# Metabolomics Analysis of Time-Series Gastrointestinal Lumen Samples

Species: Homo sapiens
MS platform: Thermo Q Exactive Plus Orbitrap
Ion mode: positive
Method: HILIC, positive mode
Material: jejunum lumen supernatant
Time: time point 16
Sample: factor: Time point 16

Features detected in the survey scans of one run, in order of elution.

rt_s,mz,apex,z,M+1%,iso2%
432,443.1735,1.9e6,1,17,-
432,405.2174,1.2e6,1,20,-
432,228.0871,1.3e6,1,12,-
432,560.3080,5.2e5,1,29,-
432,116.1072,9.0e5,-,-,-
432,214.1485,5.4e5,1,6,-
432,184.0973,4.1e5,-,-,-
432,96.0446,3.0e5,-,-,-
432,258.1093,2.9e5,-,-,-
433,295.1660,5.6e5,1,15,-
433,767.3515,1.7e6,1,47,-
434,113.1075,2.4e6,-,-,-
434,115.1232,1.4e6,-,-,-
434,769.3666,7.4e5,1,43,-
434,175.0718,2.7e5,-,-,-
434,771.3823,7.8e5,1,57,13
434,288.1925,3.6e5,-,-,-
435,290.1176,3.9e5,-,-,-
435,113.1076,2.4e6,-,-,-
435,102.1280,1.5e6,-,-,-
435,100.1123,6.8e5,-,-,-
435,286.1293,2.6e5,-,-,-
436,206.1361,4.2e5,-,-,-
436,246.1087,3.3e5,-,-,-
437,85.0286,2.8e5,-,-,-
437,72.0810,7.6e5,-,-,-
437,149.1251,3.3e5,-,-,-
438,119.0899,2.4e6,1,8,-
438,96.1594,1.9e6,-,-,-
438,115.1233,1.4e6,-,-,-
438,126.1369,1.3e6,-,-,-
438,185.1963,7.1e5,-,-,-
438,128.1404,5.7e5,-,-,-
438,214.1449,4.4e5,-,-,-
438,236.1500,1.9e6,1,19,-
438,196.0975,3.1e5,-,-,-
439,95.1532,4.6e5,-,-,-
439,479.2037,4.2e5,1,41,-
439,176.0663,3.2e5,-,-,-
439,87.0919,2.9e5,-,-,-
439,115.0869,1.4e6,-,-,-
439,141.1588,1.3e6,-,-,-
440,586.3366,4.1e5,1,31,-
440,74.0852,3.7e5,-,-,-
441,238.1080,1.2e6,1,13,-
441,284.0998,4.9e5,1,9,-
442,479.2988,2.3e6,1,26,4
442,115.1233,1.7e6,-,-,-
442,77.0387,1.4e6,-,-,-
442,62.0603,7.4e5,-,-,-
442,560.3093,6.2e5,1,32,-
442,514.3248,6.1e5,1,26,-
442,228.1236,5.4e5,-,-,-
442,536.3069,4.7e5,1,24,-
442,767.3516,3.7e5,1,42,-
442,113.1076,2.5e6,-,-,-
442,88.0759,2.3e6,-,-,-
442,102.1280,1.7e6,-,-,-
442,214.1491,5.8e5,1,7,-
442,330.2031,4.8e5,1,15,-
442,214.0362,3.3e5,-,-,-
443,62.0604,1.5e6,-,-,-
443,88.1123,6.1e5,-,-,-
443,249.1275,3.3e5,-,-,-
443,224.1135,2.6e6,1,6,-
443,237.1240,1.6e6,1,12,-
443,246.0955,1.5e6,1,10,-
443,396.2140,7.9e5,1,19,-
443,501.2808,2.7e5,-,-,-
444,281.1504,2.1e6,1,13,-
444,126.1029,2.6e5,-,-,-
444,403.2562,3.2e5,1,20,-
444,425.2382,3.1e5,-,-,-
444,74.0997,3.0e5,-,-,-
444,129.1217,2.1e6,1,5,-
444,112.0953,4.0e5,-,-,-
445,75.0999,2.1e6,-,-,-
445,122.0967,2.7e5,-,-,-
445,214.1457,4.4e5,-,-,-
445,514.3248,4.3e5,-,-,-
445,74.1082,3.7e5,-,-,-
445,74.0941,3.3e5,-,-,-
446,536.3070,3.5e5,1,22,-
447,116.1073,1.1e6,-,-,-
447,240.1237,1.0e6,1,13,-
447,220.0974,7.4e5,1,13,-
447,214.0331,4.6e5,-,-,-
447,72.0810,7.8e5,-,-,-
448,212.1289,5.4e5,1,13,-
448,622.4191,3.5e5,1,44,-
448,352.1872,3.3e5,-,-,-
448,332.2190,3.0e5,-,-,-
449,198.1131,3.7e5,-,-,-
449,172.1084,2.9e5,-,-,-
449,217.1552,1.9e6,1,9,-
449,115.1233,1.6e6,-,-,-
449,366.1556,6.9e5,1,19,-
449,214.0356,3.6e5,-,-,-
450,141.0007,1.8e6,-,-,-
450,214.1483,4.4e5,-,-,-
